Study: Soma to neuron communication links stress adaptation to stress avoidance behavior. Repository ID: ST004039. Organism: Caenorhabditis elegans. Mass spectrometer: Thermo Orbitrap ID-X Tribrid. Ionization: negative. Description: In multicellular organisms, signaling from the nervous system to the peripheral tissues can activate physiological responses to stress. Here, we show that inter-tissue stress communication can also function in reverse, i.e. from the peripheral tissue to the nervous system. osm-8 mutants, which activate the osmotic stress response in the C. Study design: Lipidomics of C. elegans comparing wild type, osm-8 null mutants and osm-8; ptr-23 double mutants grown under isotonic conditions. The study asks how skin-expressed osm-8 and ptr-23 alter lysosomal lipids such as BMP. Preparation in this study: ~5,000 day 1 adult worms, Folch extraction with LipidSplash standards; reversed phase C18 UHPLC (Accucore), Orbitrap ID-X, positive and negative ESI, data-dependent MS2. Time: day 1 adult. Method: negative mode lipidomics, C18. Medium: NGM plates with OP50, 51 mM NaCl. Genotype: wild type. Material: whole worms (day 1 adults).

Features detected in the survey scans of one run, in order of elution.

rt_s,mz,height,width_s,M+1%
403,799.4543,1.4e5,6,-
403,968.5532,6.7e4,17,-
404,844.5699,1.4e5,8,71
404,415.3061,5.9e4,64,-
406,878.5539,6.3e4,6,-
406,775.5316,6.1e4,29,67
406,910.5803,5.4e4,9,-
407,772.5125,1.9e5,23,-
407,880.5699,9.1e4,11,73
407,845.5060,8.8e4,6,-
407,330.1638,5.2e4,24,-
409,784.5125,3.1e5,11,45
409,405.2491,5.3e4,11,-
410,259.1549,2.3e5,738,-
410,593.2815,5.3e4,8,-
412,794.4967,1.1e5,9,-
412,379.2827,8.4e4,8,-
412,888.5954,8.3e4,12,-
412,705.4491,7.1e4,8,-
412,471.2959,5.9e4,108,-
412,812.5351,5.2e4,12,-
414,445.3531,3.2e5,8,-
414,755.4648,2.5e5,8,-
414,374.1898,8.5e4,282,-
414,742.5020,6.6e4,9,-
414,954.5460,6.1e4,6,-
414,334.1587,5.2e4,108,-
415,313.0783,8.7e4,11,-
415,818.4964,8.5e4,6,-
417,563.2350,3.7e5,8,32
417,574.4506,1.5e5,6,-
417,760.5486,9.0e4,12,-
417,447.1868,5.5e4,46,-
418,587.4889,2.3e5,8,40
418,645.2951,7.4e4,20,-
420,943.5495,2.2e5,23,28
420,776.5439,9.5e4,18,-
420,427.2333,8.2e4,78,-
420,547.3121,7.6e4,85,-
420,863.5183,7.3e4,24,59
420,860.5869,6.4e4,9,-
420,545.2601,6.4e4,324,-
420,455.2646,6.4e4,59,-
420,411.3112,5.8e4,59,-
420,577.2862,5.4e4,52,-
420,254.2205,5.2e4,70,-
421,775.4547,2.4e5,8,54
421,517.2287,6.0e4,99,-
421,462.2423,5.8e4,222,-
421,453.3582,5.6e4,15,-
421,836.4989,5.2e4,18,-
423,846.5278,2.1e5,11,53
423,299.2590,8.1e4,215,-
424,942.5460,3.7e5,23,-
424,796.5126,2.2e5,9,50
424,760.5126,1.7e5,14,50
424,339.3265,1.4e5,49,28
424,428.3739,1.1e5,6,-
424,583.1890,1.1e5,15,36
424,737.4389,9.5e4,6,-
424,860.5979,9.0e4,17,-
424,397.2228,7.9e4,335,-
427,515.4314,9.7e4,6,-
427,295.1186,6.7e4,192,-
427,473.2025,5.6e4,198,-
427,411.2021,5.5e4,108,-
427,563.3070,5.5e4,84,-
429,415.3425,4.5e5,8,22
429,379.2826,1.9e5,6,-
429,756.5174,1.8e5,9,43
429,778.5022,1.1e5,8,-
429,930.5465,1.0e5,6,54
429,501.2339,7.9e4,26,-
429,289.9925,6.0e4,205,-
429,300.1532,5.9e4,93,-
429,910.5804,5.6e4,6,-
430,323.2954,1.5e5,8,-
432,618.4768,4.6e5,9,44
432,361.2228,1.4e5,187,-
432,417.2489,1.0e5,228,-
432,503.2133,1.0e5,15,-
432,515.2495,7.8e4,180,-
432,485.2753,5.7e4,205,-
433,731.4650,4.2e5,9,47
433,507.3662,3.9e5,8,24
433,968.5619,3.0e5,17,64
433,281.1393,8.3e4,134,-
433,331.2124,5.7e4,97,-
433,309.1342,5.4e4,20,-
433,349.1864,5.1e4,72,-
435,423.3840,3.0e5,8,38
435,693.4492,2.1e5,8,-
435,397.3318,1.9e5,9,-
435,682.4442,8.1e4,9,-
435,889.5341,7.7e4,15,-
435,416.2368,5.7e4,146,-
435,478.2371,5.6e4,21,-
436,872.5436,2.1e5,12,56
436,858.5852,1.4e5,11,41
436,397.1864,1.0e5,41,-
438,368.3166,1.8e5,9,-
438,779.4855,6.0e4,6,-
439,786.5069,4.5e5,11,48
439,886.5021,1.2e5,11,-
439,886.5134,8.2e4,8,67
441,601.5046,1.7e5,9,42
442,414.3585,2.7e5,8,28
442,855.5016,2.2e5,6,54
444,457.4259,3.9e5,8,27
444,801.4702,1.7e5,8,-
445,850.5500,1.3e5,9,-
445,756.5173,1.1e5,9,-
445,314.0098,8.6e4,23,-
447,892.5309,1.9e5,9,47
447,583.4576,1.2e5,8,-
447,290.1325,5.1e4,91,-
448,758.5330,1.5e5,8,43
448,748.5122,5.8e4,8,-
450,774.5070,8.6e4,9,-
450,337.2364,5.3e4,18,-
452,720.4601,2.4e5,8,45
452,918.5465,1.7e5,11,56
452,521.2600,7.0e4,107,-
453,864.5654,2.5e5,9,-
453,839.5529,1.5e5,14,-
453,730.5023,6.8e4,8,-
453,944.5618,6.7e4,6,-
453,267.1601,5.6e4,84,-
455,601.5047,2.9e5,8,35
455,469.3167,5.1e4,50,-
456,812.5226,4.4e5,9,48
456,757.4805,2.9e5,9,-
456,806.4968,9.7e4,6,-
456,405.2490,6.5e4,97,-
456,415.3061,5.8e4,26,-
458,910.5802,1.0e5,11,67
458,340.2934,7.5e4,184,-
458,591.3022,6.8e4,61,-
458,397.2955,6.8e4,222,-
458,305.1241,5.5e4,84,-
458,381.1914,5.2e4,23,-
459,872.5436,1.5e5,11,62
459,409.2956,5.9e4,135,-
459,788.5366,5.6e4,9,-
461,756.5173,1.3e5,11,44
461,515.4678,9.5e4,6,-
461,658.4449,8.4e4,12,-
461,367.2487,6.8e4,474,-
461,467.3738,6.7e4,192,-
461,513.2702,5.1e4,73,-
462,968.5619,2.2e5,15,63
462,763.4546,1.7e5,8,-
462,533.2965,1.1e5,129,-
462,473.2745,1.1e5,135,-
462,261.1706,5.6e4,210,-
464,774.5281,3.1e5,35,59
464,764.4859,9.7e4,14,-
465,758.5335,1.9e5,9,34
465,736.4921,1.6e5,8,48
465,780.5179,1.6e5,9,47
465,507.2444,5.8e4,72,-
465,311.1135,5.4e4,142,-
465,459.1869,5.1e4,27,-
467,711.4473,1.9e5,8,45
467,487.2545,1.1e5,283,-
467,349.1865,5.6e4,12,-
467,551.2707,5.2e4,24,-
468,912.5748,2.1e5,9,58
468,790.5018,1.7e5,9,57
468,866.4944,8.5e4,6,-
468,577.2863,5.1e4,20,-
470,793.5016,3.8e5,8,-
470,734.4760,1.7e5,11,-
470,459.3689,1.1e5,6,-
470,531.3172,8.8e4,358,-
470,748.5127,8.7e4,9,-
470,403.2697,7.7e4,189,-
470,573.3277,6.0e4,97,-
470,345.1187,5.6e4,14,-
471,385.2228,1.1e5,563,-
473,944.5617,2.7e5,21,56
473,455.3739,2.1e5,11,25
473,443.3010,6.8e4,126,-
473,346.1586,5.4e4,12,-
474,850.5594,5.5e5,9,56
474,733.4810,1.1e5,11,-
474,529.2651,7.3e4,254,-
474,369.2279,5.4e4,172,-
476,719.4651,4.0e5,8,52
476,507.4777,1.3e5,20,-
476,737.4631,1.1e5,8,-
476,746.4757,9.7e4,9,-
476,323.1499,5.8e4,90,-
477,812.5226,4.9e5,8,51
477,762.5072,3.1e5,11,49
477,869.5172,1.2e5,9,-
477,865.5344,8.2e4,15,-
477,731.5089,5.4e4,8,-
479,283.2277,1.0e5,136,-
480,848.5437,2.4e5,18,45
480,559.3122,7.3e4,435,-
480,782.4969,5.7e4,8,-
482,862.6147,1.1e5,14,48
482,760.5489,5.2e4,6,-
484,696.4601,1.7e5,24,46
484,442.3898,1.7e5,6,-
484,756.5177,1.0e5,14,-
484,508.4814,5.3e4,14,-
484,273.9785,5.2e4,82,-
485,794.4967,5.0e5,8,48
487,439.3789,4.0e5,8,35
487,810.5278,1.5e5,11,63
487,824.5952,1.1e5,8,-
487,750.5074,7.3e4,15,-
487,425.2905,6.5e4,279,-
487,281.1757,5.5e4,91,-
488,906.5465,2.0e5,9,60
488,455.2647,6.8e4,53,-
490,784.4913,3.8e5,9,54
490,734.4756,3.4e5,9,45
490,397.3683,3.1e5,14,30
490,393.2982,2.7e5,8,-
491,684.4602,1.9e5,9,38
491,894.5467,5.7e4,6,-
491,772.4911,5.3e4,8,-
491,474.2858,5.1e4,30,-
493,744.5176,6.9e4,9,-
493,577.2862,5.7e4,38,-
494,782.5333,5.7e4,12,-
494,519.4028,5.4e4,6,-
496,314.0098,7.7e4,40,-
496,895.5316,7.4e4,9,-
497,722.4759,1.9e5,11,-
497,821.5888,1.8e5,8,71
497,932.5621,1.4e5,12,59
497,920.5621,1.1e5,12,58
497,758.4971,9.9e4,6,-
497,365.2674,5.6e4,44,-
499,766.5016,6.3e4,14,-
499,882.5465,6.1e4,8,-
500,759.5984,3.6e5,8,47
500,646.4448,5.3e4,11,-
502,778.5019,2.0e5,8,-
502,672.4605,1.5e5,8,-
502,759.4978,6.3e4,8,-
503,615.5202,1.1e5,6,-
503,781.5020,9.0e4,6,-
503,814.5373,7.5e4,8,50
503,732.4815,7.5e4,6,-
503,439.3062,5.2e4,37,-
505,876.5750,2.6e5,9,47
505,707.4651,1.3e5,8,-
505,352.3217,1.2e5,8,-
505,428.3741,1.0e5,6,-
505,691.4573,7.3e4,8,-
505,551.2710,5.4e4,14,-
505,695.4654,5.2e4,6,-
506,577.2328,2.5e5,9,44
506,970.5774,2.4e5,15,62
506,637.2537,1.6e5,9,45
506,792.5178,6.8e4,12,-
506,253.1808,5.2e4,41,-
508,684.4603,5.1e5,9,35
508,874.5592,1.7e5,12,47
508,888.5175,9.3e4,12,-
509,762.5282,3.1e5,12,47
509,738.5068,8.2e4,9,-
509,297.0470,8.1e4,12,-
509,529.3014,6.1e4,134,-
511,758.5332,2.3e5,11,44
511,313.0783,1.7e5,12,-
512,401.2541,9.2e4,513,-
512,892.5870,8.9e4,11,-
512,411.3112,7.6e4,228,-
514,383.2436,8.3e4,228,-
514,795.5166,7.9e4,8,-
514,469.3895,5.2e4,11,-
515,786.5070,1.6e5,8,60
515,883.5306,9.6e4,8,-
515,770.4971,9.5e4,9,-
515,882.5463,8.2e4,8,-
517,367.3578,8.9e4,52,-
517,300.1532,5.6e4,70,-
517,257.2121,5.2e4,187,-
517,497.3845,5.2e4,37,-
519,672.4601,2.1e5,12,35
519,796.5124,2.0e5,12,48
519,631.4363,1.0e5,6,-
520,684.4601,1.8e5,8,-
520,839.4399,1.6e5,11,66
520,778.5018,1.2e5,8,-
520,716.4864,6.0e4,12,-
520,353.3058,5.9e4,155,-
520,557.3691,5.3e4,6,-
522,345.2279,1.1e5,224,-
522,721.4800,9.8e4,8,-
522,302.1690,6.0e4,102,-
522,457.3168,5.5e4,219,-
523,325.2383,1.1e5,324,-
523,920.5621,9.8e4,12,-
525,413.2905,8.9e4,158,-
525,499.2546,5.6e4,76,-
526,355.2487,9.1e4,44,-
526,946.5770,8.5e4,8,-
528,577.2328,2.8e5,11,38
528,637.2538,2.2e5,11,39
528,719.4861,1.3e5,6,54
529,859.5327,9.2e4,6,-
531,836.5438,2.5e5,12,52
531,765.4706,1.1e5,8,-
531,634.4450,8.6e4,8,-
531,270.2518,5.8e4,94,-
531,543.3173,5.6e4,11,-
531,744.5541,5.3e4,21,-
531,399.3112,5.1e4,41,-
532,765.5264,9.3e4,29,-
532,745.5016,8.7e4,8,-
532,339.2537,6.7e4,301,-
532,759.4980,5.4e4,18,-
534,776.5221,2.3e5,12,45
534,473.3845,2.0e5,9,-
534,822.5281,2.0e5,9,45
534,469.3895,1.2e5,11,-
534,479.3738,9.5e4,24,-
534,740.5233,5.5e4,8,-
535,747.5653,4.5e5,11,45
535,760.5490,3.2e5,9,52
535,932.5622,2.2e5,21,48
535,253.1444,1.7e5,624,-
535,380.3530,8.0e4,8,-
535,267.1601,5.8e4,113,-
537,750.5281,3.5e5,9,46
537,726.5070,1.2e5,14,-
537,499.3272,5.2e4,79,-
538,722.4759,4.8e5,9,39
538,314.0098,6.1e4,17,-
538,605.3179,5.1e4,23,-
541,365.2672,6.3e4,26,-
543,808.5124,4.9e5,8,44
543,746.4972,2.6e5,11,52
543,784.5126,1.5e5,9,50
543,779.4859,1.2e5,9,51
543,709.4809,9.1e4,11,-
543,388.2054,5.3e4,84,-
546,853.5783,4.9e5,27,29
546,764.5225,2.2e5,9,-
546,807.5173,1.3e5,6,-
546,920.5622,7.8e4,24,-
546,257.2396,5.7e4,455,-
547,721.4809,2.6e5,8,-
547,908.5623,1.5e5,14,44
549,408.3480,1.7e5,8,-
549,543.4991,6.3e4,6,-
551,790.5376,4.5e5,9,55
551,455.2284,6.7e4,72,-
551,404.2004,5.4e4,163,-
551,577.3228,5.3e4,76,-
551,289.0928,5.2e4,30,-
551,305.1241,5.1e4,37,-
552,896.5618,1.4e5,8,49
552,742.5021,1.2e5,9,-
552,505.2288,7.1e4,295,-
552,513.2702,5.4e4,44,-
554,705.4731,2.5e5,9,49
554,411.3840,1.8e5,18,37
554,772.5128,1.7e5,9,47
554,794.4969,6.6e4,34,-
555,752.5227,1.8e5,11,-
555,965.5358,1.2e5,9,-
555,461.3116,5.1e4,14,-
557,768.5172,1.7e5,9,59
557,329.1968,1.0e5,135,-
557,730.5021,8.2e4,9,-
557,476.2578,5.6e4,40,-
558,686.4761,3.5e5,8,-
558,735.4966,2.5e5,9,-
558,632.5105,1.8e5,6,-
558,407.3139,1.6e5,8,-
558,771.5169,1.5e5,9,-
558,274.1013,6.1e4,17,-
560,615.5203,2.4e5,8,35
560,645.4970,1.0e5,8,-
560,714.5070,1.0e5,9,-
560,691.5510,9.9e4,6,-
560,425.3632,8.7e4,11,-
560,325.2019,8.6e4,282,-
560,529.3015,6.9e4,50,-
560,637.2535,6.6e4,8,-
560,441.2127,6.5e4,583,-
560,742.5379,5.8e4,18,-
560,391.2334,5.7e4,207,-
561,867.5502,5.5e4,17,-
563,780.5175,7.3e4,17,-
563,822.5278,6.8e4,9,-
564,693.4731,4.7e5,11,57
564,643.5149,4.3e5,8,34
564,555.3838,2.0e5,9,-
564,812.5428,5.2e4,9,-
566,396.3480,2.5e5,8,25
566,824.5438,5.6e4,8,-
